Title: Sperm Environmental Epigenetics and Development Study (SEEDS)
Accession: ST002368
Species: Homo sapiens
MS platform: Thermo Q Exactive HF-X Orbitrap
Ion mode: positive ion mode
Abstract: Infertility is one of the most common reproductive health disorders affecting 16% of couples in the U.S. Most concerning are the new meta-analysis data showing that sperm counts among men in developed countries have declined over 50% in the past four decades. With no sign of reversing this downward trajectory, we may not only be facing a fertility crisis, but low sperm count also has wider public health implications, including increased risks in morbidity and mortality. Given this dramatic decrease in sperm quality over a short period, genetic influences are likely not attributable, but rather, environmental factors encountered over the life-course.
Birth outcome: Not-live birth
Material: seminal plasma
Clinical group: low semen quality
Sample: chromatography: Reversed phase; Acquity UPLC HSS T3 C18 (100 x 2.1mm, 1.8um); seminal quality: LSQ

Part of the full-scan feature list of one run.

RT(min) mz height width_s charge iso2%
7.45 624.9226 5.2e6 14 - -
7.45 800.7344 4.7e6 6 - -
7.45 624.7216 4.4e6 12 - -
7.45 625.1238 4.3e6 15 - -
7.45 780.9019 3.7e6 15 2 -
7.45 625.3245 3.4e6 14 - -
7.45 801.0688 3.3e6 6 - -
7.45 563.7051 3.2e6 6 - -
7.45 211.1440 2.3e6 6 - -
7.45 780.3997 1.9e6 9 - -
7.45 801.4033 1.6e6 6 - -
7.48 885.8557 6.0e6 12 - -
7.48 886.0565 4.1e6 11 - -
7.48 738.5478 3.2e6 11 - -
7.48 624.5207 2.7e6 15 - -
7.48 780.6504 2.2e6 12 2 -
7.48 481.3270 2.2e6 11 - -
7.50 460.2363 2.6e7 6 - -
7.50 482.2184 2.6e7 6 - -
7.50 546.2598 5.5e6 5 - -
7.50 790.5903 3.4e6 8 - -
7.50 299.6651 1.9e6 6 - -
7.53 116.9859 3.4e7 8 - -
7.53 164.9845 3.4e7 9 - -
7.53 330.2272 1.1e7 6 - -
7.53 166.9849 1.0e7 9 - -
7.53 436.2692 6.0e6 4 - -
7.53 625.5254 1.9e6 14 - -
7.53 761.2261 1.6e6 9 - -
7.56 409.2195 4.9e6 6 - -
7.56 396.2743 4.1e6 15 - -
7.56 440.2642 3.9e6 8 - -
7.56 903.0611 2.9e6 6 - -
7.56 752.5511 2.5e6 8 3 -
7.56 902.8611 2.3e6 9 - -
7.56 903.4627 1.8e6 8 - -
7.56 752.3844 1.6e6 9 3 -
7.58 598.3226 1.7e6 6 - -
7.61 741.3805 3.1e7 5 - -
7.61 740.7791 2.2e7 5 1 -
